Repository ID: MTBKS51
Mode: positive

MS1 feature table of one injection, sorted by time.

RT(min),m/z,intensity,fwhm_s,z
0.09,145.932,2.9e1,12,-
0.24,130.008,3.1e1,8,-
0.33,145.935,4.5e1,9,-
0.39,143.962,3.8e1,9,-
0.41,139.967,3.4e1,3,-
0.47,102.014,4.5e1,15,-
0.47,143.964,3.7e1,11,-
0.55,139.970,2.8e1,9,-
0.56,142.965,2.9e1,6,-
0.58,117.937,3.4e1,8,-
0.58,117.935,3.5e1,5,-
0.62,118.945,4.3e1,29,-
0.63,106.993,2.7e1,19,-
0.63,145.931,3.3e1,14,-
0.67,186.959,3.2e1,8,-
0.68,112.115,7.4e1,4,-
0.70,129.024,5.2e1,4,-
0.71,542.872,1.1e2,3,-
0.71,657.844,9.8e1,3,-
0.71,110.268,8.3e1,4,-
0.71,512.879,6.4e1,2,-
0.71,110.314,6.1e1,3,-
0.71,224.908,5.1e1,3,-
0.71,298.944,4.6e1,3,-
0.71,152.042,4.5e1,2,-
0.71,267.932,3.4e1,3,-
0.71,629.849,3.1e1,2,-
0.72,643.863,1.2e2,2,-
0.72,526.895,1.1e2,3,-
0.72,428.891,1.1e2,4,-
0.72,400.906,1.0e2,3,-
0.72,670.825,9.1e1,3,-
0.72,100.027,8.9e1,4,-
0.72,528.875,8.3e1,3,-
0.72,123.044,8.2e1,5,-
0.72,415.871,7.6e1,3,-
0.72,399.903,7.5e1,2,-
0.72,672.824,7.0e1,3,1
0.72,149.957,5.8e1,3,-
0.72,770.818,5.5e1,2,-
0.72,557.849,5.5e1,3,-
0.72,430.880,4.7e1,4,-
0.72,458.844,4.4e1,3,-
0.72,130.020,4.2e1,4,-
0.72,115.993,3.8e1,3,-
0.72,156.017,3.5e1,4,-
0.72,614.859,3.4e1,3,-
0.72,678.819,3.1e1,2,-
0.73,524.897,1.2e2,3,-
0.73,270.946,9.1e1,3,-
0.73,314.919,8.2e1,3,-
0.73,105.005,7.7e1,4,-
0.73,269.946,7.3e1,4,-
0.73,313.917,5.2e1,4,-
0.73,116.990,4.8e1,4,-
0.73,450.896,4.5e1,3,-
0.73,613.868,4.5e1,4,-
0.73,222.908,4.3e1,3,-
0.73,255.941,3.8e1,3,-
0.73,151.954,3.2e1,4,-
0.73,686.808,2.8e1,4,-
0.74,239.967,7.9e1,4,-
0.74,133.001,6.5e1,4,-
0.74,297.941,3.9e1,3,-
0.79,628.676,1.2e2,2,-
0.83,348.780,1.0e2,3,-
0.84,131.057,7.1e1,4,-
0.84,184.076,6.1e1,2,-
0.85,105.113,1.2e2,3,-
0.85,104.359,8.6e1,2,-
0.85,104.403,4.8e1,2,-
0.87,102.057,6.2e1,5,-
0.87,219.026,5.1e1,4,-
0.88,176.110,1.0e2,4,-
0.88,219.030,6.2e1,5,-
0.89,301.044,6.2e1,3,-
0.90,157.099,4.3e1,2,-
0.90,115.088,3.7e1,3,-
0.91,228.052,1.1e2,3,-
0.91,427.090,7.0e1,3,-
0.91,304.029,3.2e1,4,-
0.92,1138.169,1.2e2,3,1
0.92,733.034,5.8e1,4,-
0.92,1212.055,3.0e1,4,-
0.93,320.038,1.1e2,3,-
0.93,741.061,1.1e2,2,-
0.93,279.047,1.1e2,3,-
0.93,145.051,1.0e2,3,-
0.93,448.158,8.5e1,3,-
0.93,348.068,7.2e1,2,-
0.93,659.085,6.8e1,3,-
0.93,476.156,6.7e1,4,-
0.93,138.041,6.3e1,2,-
0.93,416.007,6.2e1,3,-
0.93,174.043,6.2e1,4,-
0.93,1043.140,6.1e1,2,-
0.93,163.059,5.9e1,4,-
0.93,338.052,5.7e1,3,-
0.93,463.988,5.2e1,3,-
0.93,216.001,5.2e1,2,-
0.93,115.041,4.8e1,4,-
0.93,598.139,4.5e1,4,-
0.93,143.034,4.1e1,3,-
0.93,571.092,3.9e1,2,-
0.93,1038.182,3.7e1,3,-
0.93,289.088,3.6e1,3,-
0.93,134.049,3.4e1,3,-
0.93,380.051,3.1e1,3,-
0.94,846.951,1.1e2,3,-
0.94,543.118,1.1e2,3,-
0.94,783.201,1.1e2,3,-
0.94,319.047,9.3e1,3,-
0.94,776.069,8.4e1,3,-
0.94,141.021,8.1e1,3,-
0.94,742.103,7.9e1,2,-
0.94,365.099,6.4e1,3,-
0.94,793.031,4.6e1,3,-
0.94,848.959,4.1e1,3,-
0.94,524.045,3.7e1,3,-
0.94,157.017,3.3e1,3,-
0.95,499.945,1.1e2,3,-
0.95,779.041,3.5e1,5,-
0.96,563.063,4.3e1,4,-
0.96,564.066,3.1e1,3,-
0.96,517.000,9.3e1,5,-
0.96,454.969,8.3e1,5,-
0.97,277.031,6.7e1,6,-
0.97,332.133,4.0e1,6,-
0.97,159.079,2.8e1,3,-
0.98,460.197,4.9e1,4,-
0.99,258.107,4.1e1,4,-
1.01,133.060,3.8e1,7,-
1.01,495.007,4.7e1,6,-
1.03,230.993,5.8e1,8,-
1.05,277.026,4.4e1,10,-
1.06,431.966,8.3e1,11,-
1.06,529.941,3.0e1,5,-
1.06,351.004,2.9e1,8,-
1.07,263.087,3.6e1,6,-
1.07,141.961,8.6e1,7,-
1.08,430.958,5.4e1,9,-
1.08,193.931,3.9e1,19,-
1.08,118.032,2.8e1,5,-
1.11,128.954,3.1e1,7,-
1.12,459.978,3.1e1,8,-
1.13,346.044,8.1e1,8,-
1.13,230.989,4.2e1,7,-
1.16,310.089,1.1e2,11,-
1.16,233.063,4.8e1,5,-
1.16,162.022,3.4e1,4,-
1.17,340.080,5.1e1,10,-
1.19,162.025,4.2e1,9,-
1.20,263.019,7.7e1,6,-
1.20,233.058,4.9e1,10,-
1.21,141.020,6.5e1,4,-
1.21,229.954,4.5e1,4,-
1.22,177.040,6.6e1,6,-
1.26,128.952,3.5e1,6,-
1.27,118.943,2.8e1,10,-
1.28,477.954,9.7e1,3,-
1.28,118.034,4.6e1,3,-
1.29,396.991,9.3e1,3,-
1.29,479.953,3.9e1,3,-
1.29,731.100,3.7e1,2,-
1.30,277.029,8.6e1,7,-
1.30,162.078,3.3e1,3,-
1.33,139.052,4.8e1,5,-
1.35,169.040,2.8e1,3,-
1.36,143.962,3.8e1,25,-
1.38,104.110,3.3e1,3,-
1.39,158.006,3.2e1,6,-
1.43,251.070,1.0e2,8,1
1.43,104.053,3.6e1,6,-
1.44,133.034,1.1e2,6,-
1.44,346.041,6.8e1,5,-
1.44,669.082,4.3e1,4,-
1.44,290.078,3.4e1,6,-
1.44,616.157,3.2e1,5,-
1.45,308.518,8.9e1,5,-
1.45,360.999,5.4e1,5,-
1.45,308.595,4.2e1,5,-
1.45,291.069,3.1e1,8,-
1.45,290.084,2.9e1,8,-
1.46,162.023,9.4e1,8,-
1.46,668.067,4.0e1,7,-
1.47,346.047,5.3e1,3,-
1.47,668.079,4.2e1,4,-
1.48,362.010,4.8e1,4,-
1.48,379.125,3.0e1,7,-
1.49,665.113,3.5e1,6,-
1.50,482.101,1.1e2,8,1
1.50,542.061,3.4e1,5,-
1.52,277.035,4.6e1,4,-
1.53,428.026,3.6e1,4,1
1.54,145.936,3.9e1,6,-
1.55,128.952,4.8e1,19,-
1.56,135.947,2.9e1,14,-
1.62,117.937,3.3e1,29,-
1.63,308.093,9.0e1,3,-
1.65,228.970,5.4e1,7,-
